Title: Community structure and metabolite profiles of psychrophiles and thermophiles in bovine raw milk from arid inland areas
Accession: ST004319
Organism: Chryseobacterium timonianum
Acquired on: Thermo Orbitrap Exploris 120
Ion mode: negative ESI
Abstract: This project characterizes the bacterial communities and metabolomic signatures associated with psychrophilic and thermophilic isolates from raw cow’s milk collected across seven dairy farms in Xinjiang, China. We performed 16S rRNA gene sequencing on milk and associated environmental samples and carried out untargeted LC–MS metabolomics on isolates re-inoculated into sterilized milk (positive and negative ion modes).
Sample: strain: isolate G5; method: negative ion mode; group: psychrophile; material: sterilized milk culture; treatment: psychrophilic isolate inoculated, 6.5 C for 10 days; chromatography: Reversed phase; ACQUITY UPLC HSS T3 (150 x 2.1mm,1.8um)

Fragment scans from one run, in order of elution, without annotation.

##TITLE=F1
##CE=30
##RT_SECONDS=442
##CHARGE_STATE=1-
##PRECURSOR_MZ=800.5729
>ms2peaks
  116.9287 [1000]
  117.9288 [90]
//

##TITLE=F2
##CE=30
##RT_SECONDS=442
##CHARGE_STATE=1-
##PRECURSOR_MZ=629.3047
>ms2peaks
  461.0985 [405]
  462.0995 [92]
  583.2989 [1000]
  584.3017 [205]
//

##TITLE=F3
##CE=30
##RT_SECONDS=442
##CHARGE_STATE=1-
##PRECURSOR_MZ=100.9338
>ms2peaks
  73.0297 [14]
  100.9338 [1000]
//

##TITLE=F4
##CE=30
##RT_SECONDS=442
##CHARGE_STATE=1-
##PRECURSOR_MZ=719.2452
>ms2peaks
  116.9287 [1000]
  117.9292 [49]
  241.2175 [51]
  253.2177 [194]
  255.2331 [133]
  628.5253 [44]
  673.5632 [42]
  682.6317 [60]
//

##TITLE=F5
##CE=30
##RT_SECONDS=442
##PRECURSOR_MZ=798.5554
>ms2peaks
  114.9345 [66]
  116.9287 [1000]
  117.9289 [51]
//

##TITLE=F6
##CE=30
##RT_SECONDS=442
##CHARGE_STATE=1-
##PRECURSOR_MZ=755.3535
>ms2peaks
  116.9287 [651]
  117.9293 [44]
  152.9961 [404]
  279.2332 [488]
  280.2371 [40]
  281.2498 [50]
  339.3271 [1000]
  340.3319 [70]
  423.4235 [117]
  475.3202 [65]
  493.3328 [69]
  584.3013 [87]
  585.3040 [111]
  586.3003 [67]
//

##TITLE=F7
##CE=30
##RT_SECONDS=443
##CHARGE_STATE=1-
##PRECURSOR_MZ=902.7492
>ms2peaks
  99.9257 [17]
  114.9342 [33]
  116.9288 [368]
  117.9290 [20]
  531.4108 [40]
  902.7494 [1000]
//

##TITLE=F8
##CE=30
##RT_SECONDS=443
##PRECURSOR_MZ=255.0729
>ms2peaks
  57.9120 [814]
  146.9300 [1000]
//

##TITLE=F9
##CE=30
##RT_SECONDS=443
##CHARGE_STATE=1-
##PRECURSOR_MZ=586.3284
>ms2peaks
  61.9885 [1000]
  253.2182 [425]
  255.2328 [177]
  453.2037 [58]
  541.2532 [182]
//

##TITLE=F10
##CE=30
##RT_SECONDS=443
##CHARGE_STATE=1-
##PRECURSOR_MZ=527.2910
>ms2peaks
  116.9290 [82]
  391.1699 [44]
  391.2347 [1000]
  392.2350 [141]
  393.2370 [65]
  394.2383 [89]
  433.2651 [48]
  465.2519 [40]
  481.2862 [58]
//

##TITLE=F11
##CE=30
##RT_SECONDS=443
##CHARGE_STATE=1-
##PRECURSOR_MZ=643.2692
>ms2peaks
  116.9287 [600]
  117.9286 [154]
  118.9274 [64]
  463.2771 [69]
  464.2763 [148]
  465.2753 [67]
  505.3199 [47]
  506.3210 [149]
  507.3244 [78]
  511.1680 [1000]
  512.1701 [162]
  625.2568 [51]
//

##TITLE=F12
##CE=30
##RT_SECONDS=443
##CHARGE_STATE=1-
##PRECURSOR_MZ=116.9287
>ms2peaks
  99.9259 [21]
  116.9287 [1000]
//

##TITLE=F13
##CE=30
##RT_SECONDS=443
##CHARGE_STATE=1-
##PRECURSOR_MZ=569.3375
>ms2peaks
  391.2344 [1000]
  392.2365 [102]
  523.3318 [43]
//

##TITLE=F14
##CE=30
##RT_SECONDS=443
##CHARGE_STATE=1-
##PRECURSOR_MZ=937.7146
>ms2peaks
  100.9338 [105]
  116.9287 [1000]
  235.0833 [63]
  241.2174 [153]
  269.2487 [78]
  277.2168 [169]
  279.2333 [335]
  280.2379 [56]
  397.1361 [64]
  526.1870 [614]
  527.1924 [136]
  539.1939 [74]
  540.2018 [310]
  541.2096 [771]
  542.2161 [150]
  583.2993 [63]
  612.2237 [243]
  613.2324 [183]
  614.2358 [57]
  627.2634 [68]
  749.4572 [66]
  891.5431 [128]
//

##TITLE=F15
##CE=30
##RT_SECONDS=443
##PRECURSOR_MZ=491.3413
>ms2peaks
  433.2637 [1000]
  434.2653 [111]
//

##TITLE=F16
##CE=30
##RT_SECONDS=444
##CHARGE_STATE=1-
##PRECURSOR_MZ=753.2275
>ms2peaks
  100.9342 [53]
  114.9343 [51]
  116.9287 [1000]
  117.9290 [63]
  152.9964 [110]
  277.2175 [85]
  339.3270 [219]
  349.2155 [58]
  583.1915 [49]
  583.2998 [700]
  584.3004 [742]
  585.2997 [372]
  697.3820 [65]
  698.3876 [96]
  699.3921 [62]
  706.5020 [183]
  707.5022 [98]
//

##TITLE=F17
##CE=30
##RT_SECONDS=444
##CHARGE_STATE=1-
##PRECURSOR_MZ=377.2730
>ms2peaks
  79.1029 [950]
  110.8447 [1000]
//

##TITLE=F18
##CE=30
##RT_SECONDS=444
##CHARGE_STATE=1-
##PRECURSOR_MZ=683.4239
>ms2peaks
  337.3497 [54]
  383.3540 [104]
  426.3955 [77]
  438.3941 [59]
  505.3214 [1000]
  506.3246 [152]
  655.3084 [47]
//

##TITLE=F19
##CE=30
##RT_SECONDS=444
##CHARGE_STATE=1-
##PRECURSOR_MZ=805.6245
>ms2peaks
  281.2491 [60]
  627.5220 [1000]
  628.5234 [181]
  759.6206 [47]
//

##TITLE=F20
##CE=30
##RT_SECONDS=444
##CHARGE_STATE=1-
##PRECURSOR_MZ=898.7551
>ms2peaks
  96.9603 [34]
  99.8641 [43]
  99.9756 [9]
  116.9288 [31]
  253.2160 [5]
  645.5413 [7]
  747.4590 [34]
  748.4583 [129]
  749.4548 [30]
  765.4683 [11]
  766.1992 [6]
  766.4646 [46]
  767.4630 [11]
  898.7532 [1000]
//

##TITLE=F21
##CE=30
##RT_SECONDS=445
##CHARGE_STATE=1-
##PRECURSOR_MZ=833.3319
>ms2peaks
  99.9260 [42]
  116.9287 [964]
  117.9289 [79]
  168.0433 [56]
  255.2330 [51]
  279.2334 [62]
  281.2488 [1000]
  282.2521 [164]
  283.2644 [344]
  284.2680 [65]
  772.6416 [108]
//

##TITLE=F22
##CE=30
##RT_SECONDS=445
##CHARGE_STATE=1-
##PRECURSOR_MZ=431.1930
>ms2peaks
  162.9162 [110]
  177.9036 [91]
  178.9113 [241]
  257.2432 [22]
  363.1971 [28]
  413.1833 [156]
  431.1932 [1000]
//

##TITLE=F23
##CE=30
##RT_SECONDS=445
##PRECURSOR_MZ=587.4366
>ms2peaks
  253.2176 [1000]
  254.2209 [205]
  255.2332 [238]
  333.2111 [212]
  541.2537 [108]
  587.4417 [67]
//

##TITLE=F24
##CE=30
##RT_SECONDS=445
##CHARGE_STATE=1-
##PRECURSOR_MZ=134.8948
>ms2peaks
  134.8679 [36]
  134.8949 [1000]
  134.9160 [6]
  134.9218 [6]
  134.9393 [6]
//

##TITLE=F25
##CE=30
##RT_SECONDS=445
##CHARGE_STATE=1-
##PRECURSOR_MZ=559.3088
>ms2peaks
  130.8878 [141]
  227.2029 [866]
  310.1631 [160]
  391.2351 [1000]
  539.8029 [171]
//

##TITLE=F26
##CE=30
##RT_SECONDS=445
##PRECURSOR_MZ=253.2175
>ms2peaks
  253.2176 [1000]
//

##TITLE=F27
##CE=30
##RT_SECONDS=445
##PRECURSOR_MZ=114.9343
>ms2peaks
  97.9314 [20]
  114.9343 [1000]
//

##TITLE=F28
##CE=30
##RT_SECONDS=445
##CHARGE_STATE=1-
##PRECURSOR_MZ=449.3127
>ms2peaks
  176.9279 [669]
  271.0322 [1000]
  353.3410 [852]
  391.2156 [899]
//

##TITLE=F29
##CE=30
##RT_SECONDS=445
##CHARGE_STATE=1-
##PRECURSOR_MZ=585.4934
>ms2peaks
  61.9885 [59]
  253.2175 [1000]
  254.2211 [65]
//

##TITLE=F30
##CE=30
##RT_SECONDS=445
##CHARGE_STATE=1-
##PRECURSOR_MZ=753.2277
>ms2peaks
  99.9262 [60]
  114.9344 [53]
  116.9287 [1000]
  117.9291 [95]
  152.9965 [170]
  241.2162 [56]
  277.2182 [90]
  279.2340 [193]
  307.2269 [91]
  339.3273 [440]
  340.3303 [57]
  349.2163 [61]
  583.2989 [535]
  584.3007 [416]
  585.3005 [396]
  586.3000 [118]
  697.3857 [60]
  698.3826 [58]
  699.3824 [77]
  707.5010 [83]
//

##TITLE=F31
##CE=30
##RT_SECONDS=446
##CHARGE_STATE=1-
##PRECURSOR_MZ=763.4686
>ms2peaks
  116.9288 [1000]
  585.2972 [46]
  627.5219 [190]
  630.5270 [41]
//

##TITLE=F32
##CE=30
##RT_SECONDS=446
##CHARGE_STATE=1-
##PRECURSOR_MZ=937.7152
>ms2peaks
  103.9041 [70]
  116.9287 [1000]
  117.9293 [182]
  193.0839 [77]
  241.2197 [120]
  279.2330 [268]
  280.2368 [94]
  332.8124 [76]
  479.5817 [75]
  486.5901 [76]
  527.1898 [134]
  528.1885 [205]
  541.2097 [116]
  542.2116 [282]
  543.2060 [369]
  614.2316 [144]
  683.6419 [206]
  684.6507 [113]
  893.5410 [97]
//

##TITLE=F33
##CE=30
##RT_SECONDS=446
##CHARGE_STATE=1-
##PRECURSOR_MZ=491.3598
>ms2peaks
  433.2638 [1000]
  434.2657 [119]
//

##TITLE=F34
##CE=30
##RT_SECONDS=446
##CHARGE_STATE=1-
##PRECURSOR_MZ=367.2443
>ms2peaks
  180.1902 [789]
  332.8526 [1000]
//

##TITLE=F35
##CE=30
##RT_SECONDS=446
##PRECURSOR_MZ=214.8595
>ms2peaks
  114.9344 [154]
  116.9289 [217]
  134.0069 [69]
  197.8569 [1000]
  214.8597 [968]
//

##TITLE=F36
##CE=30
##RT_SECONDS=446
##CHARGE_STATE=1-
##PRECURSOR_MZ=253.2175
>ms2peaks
  253.1260 [6]
  253.1483 [7]
  253.1619 [6]
  253.2175 [1000]
  253.2729 [7]
  253.2871 [7]
//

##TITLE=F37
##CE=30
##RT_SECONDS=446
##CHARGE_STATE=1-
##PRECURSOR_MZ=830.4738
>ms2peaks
  99.9260 [51]
  116.9288 [1000]
  117.9288 [48]
  253.2175 [219]
  279.2332 [151]
  281.2489 [62]
  283.2643 [45]
//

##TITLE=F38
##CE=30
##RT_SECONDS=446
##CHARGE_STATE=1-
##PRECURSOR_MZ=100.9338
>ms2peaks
  48.9456 [6]
  73.0295 [9]
  100.9338 [1000]
//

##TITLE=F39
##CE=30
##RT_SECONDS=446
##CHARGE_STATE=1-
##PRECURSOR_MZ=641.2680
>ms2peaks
  116.9287 [649]
  117.9289 [157]
  118.9273 [44]
  464.2806 [92]
  465.2742 [57]
  506.3266 [51]
  511.1680 [1000]
  512.1694 [161]
  625.2561 [57]
//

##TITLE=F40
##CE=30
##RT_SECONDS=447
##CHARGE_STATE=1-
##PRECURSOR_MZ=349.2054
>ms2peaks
  253.2176 [1000]
  254.2213 [62]
//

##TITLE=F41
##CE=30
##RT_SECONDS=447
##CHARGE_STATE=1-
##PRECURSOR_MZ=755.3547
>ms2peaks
  116.9287 [742]
  152.9961 [328]
  279.2334 [380]
  339.3270 [1000]
  340.3311 [73]
  423.4205 [98]
  475.3208 [80]
  493.3320 [64]
  583.2963 [53]
  584.3005 [140]
  585.3010 [175]
  586.3000 [74]
//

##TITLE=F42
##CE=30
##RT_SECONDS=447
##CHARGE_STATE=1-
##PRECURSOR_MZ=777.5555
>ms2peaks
  253.2176 [107]
  391.2344 [1000]
  392.2365 [98]
  513.1685 [70]
  523.3326 [71]
  627.2533 [54]
//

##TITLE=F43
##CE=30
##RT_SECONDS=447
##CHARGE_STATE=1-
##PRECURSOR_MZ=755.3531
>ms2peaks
  116.9287 [830]
  117.9286 [42]
  152.9960 [417]
  279.2331 [431]
  339.3269 [1000]
  340.3299 [75]
  423.4237 [100]
  475.3193 [82]
  493.3290 [64]
  583.2994 [47]
  584.3005 [139]
  585.2988 [170]
  586.2997 [84]
//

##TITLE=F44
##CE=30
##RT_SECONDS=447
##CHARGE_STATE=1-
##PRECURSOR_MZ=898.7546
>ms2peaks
  96.9602 [102]
  99.8640 [46]
  99.9756 [72]
  116.9289 [60]
  253.2175 [294]
  627.5222 [274]
  628.5235 [56]
  645.5325 [705]
  646.5355 [132]
  748.4601 [51]
  749.4579 [173]
  750.4545 [33]
  767.4675 [58]
  898.7546 [1000]
//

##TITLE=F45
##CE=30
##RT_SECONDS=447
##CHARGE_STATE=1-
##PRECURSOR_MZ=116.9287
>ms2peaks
  99.9260 [20]
  116.9287 [1000]
//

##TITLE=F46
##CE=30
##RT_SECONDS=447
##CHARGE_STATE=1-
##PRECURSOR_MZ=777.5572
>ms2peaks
  253.2177 [109]
  391.2345 [1000]
  392.2368 [105]
  513.1673 [81]
  523.3308 [73]
  627.2554 [50]
//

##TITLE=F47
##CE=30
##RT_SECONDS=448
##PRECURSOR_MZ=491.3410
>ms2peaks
  433.2636 [1000]
  434.2656 [136]
//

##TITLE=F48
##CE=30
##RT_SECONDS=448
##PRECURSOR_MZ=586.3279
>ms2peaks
  61.9884 [67]
  253.2175 [1000]
  254.2209 [182]
//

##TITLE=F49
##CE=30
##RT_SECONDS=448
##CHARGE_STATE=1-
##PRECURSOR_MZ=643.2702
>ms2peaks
  116.9287 [695]
  117.9290 [146]
  464.2788 [76]
  465.2758 [50]
  506.3254 [62]
  507.3235 [46]
  511.1688 [1000]
  512.1682 [166]
  625.2536 [61]
//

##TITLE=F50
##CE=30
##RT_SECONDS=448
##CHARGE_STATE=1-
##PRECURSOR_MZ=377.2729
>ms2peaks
  52.5171 [759]
  52.5330 [831]
  67.3032 [750]
  226.5761 [949]
  229.8405 [830]
  283.0480 [898]
  360.2439 [1000]
//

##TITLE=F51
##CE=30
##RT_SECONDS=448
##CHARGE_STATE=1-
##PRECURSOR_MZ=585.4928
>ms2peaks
  253.2176 [1000]
  254.2210 [646]
  255.2284 [189]
  541.2520 [75]
//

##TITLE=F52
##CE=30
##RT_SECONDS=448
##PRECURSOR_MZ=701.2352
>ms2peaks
  78.9593 [57]
  116.9287 [1000]
  117.9288 [71]
  152.9961 [102]
  253.2175 [806]
  254.2209 [358]
  255.2319 [97]
  281.2488 [311]
  282.2545 [69]
  283.2645 [136]
  284.2693 [43]
  367.3588 [84]
  368.3619 [81]
  654.6113 [54]
  655.3387 [134]
//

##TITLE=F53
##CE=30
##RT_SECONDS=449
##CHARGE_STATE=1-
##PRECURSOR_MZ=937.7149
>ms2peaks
  114.9895 [46]
  116.9287 [1000]
  117.9286 [115]
  162.0862 [58]
  210.8897 [51]
  242.2206 [64]
  253.2170 [91]
  279.2333 [239]
  415.1441 [59]
  527.1882 [79]
  528.1907 [182]
  541.2026 [76]
  542.2086 [123]
  543.2090 [205]
  558.0410 [48]
  570.5105 [83]
  614.2321 [81]
  615.2248 [53]
  683.6413 [87]
  684.6418 [152]
  872.2762 [63]
//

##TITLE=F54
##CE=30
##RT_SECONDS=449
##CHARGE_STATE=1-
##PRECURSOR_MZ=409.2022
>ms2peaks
  160.9645 [19]
  245.0833 [23]
  273.0771 [436]
  274.0804 [164]
  284.1407 [89]
  285.1448 [42]
  311.1268 [29]
  312.1376 [105]
  313.1393 [75]
  391.2348 [100]
  392.2385 [54]
  393.2361 [20]
  409.2027 [1000]
//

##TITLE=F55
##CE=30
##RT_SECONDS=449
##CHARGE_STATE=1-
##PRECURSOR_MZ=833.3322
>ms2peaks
  99.9260 [51]
  116.9287 [1000]
  117.9289 [117]
  118.9261 [54]
  255.2330 [40]
  281.2488 [580]
  282.2522 [102]
  283.2644 [197]
  772.6426 [62]
//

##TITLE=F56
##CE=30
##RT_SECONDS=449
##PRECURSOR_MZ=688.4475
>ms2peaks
  116.9287 [1000]
  117.9288 [42]
  253.2181 [41]
  255.2339 [49]
  388.9679 [353]
  503.0537 [93]
//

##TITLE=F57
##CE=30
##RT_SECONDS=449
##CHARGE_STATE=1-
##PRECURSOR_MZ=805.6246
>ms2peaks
  255.2340 [42]
  281.2490 [58]
  627.5220 [1000]
  628.5256 [196]
  759.6157 [44]
//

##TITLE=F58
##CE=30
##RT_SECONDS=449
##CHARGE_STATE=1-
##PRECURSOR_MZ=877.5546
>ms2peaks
  99.9265 [57]
  116.9288 [1000]
  117.9289 [78]
  391.2325 [74]
//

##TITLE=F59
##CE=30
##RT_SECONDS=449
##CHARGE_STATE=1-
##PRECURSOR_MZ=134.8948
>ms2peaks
  134.8679 [38]
  134.8949 [1000]
  134.9161 [6]
  134.9218 [7]
  134.9397 [6]
//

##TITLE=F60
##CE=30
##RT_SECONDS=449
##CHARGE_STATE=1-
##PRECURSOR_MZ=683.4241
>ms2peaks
  255.2342 [47]
  267.2328 [50]
  337.3495 [72]
  382.3687 [43]
  383.3542 [138]
  384.3576 [42]
  426.3954 [98]
  438.3950 [84]
  505.3212 [1000]
  506.3229 [138]
//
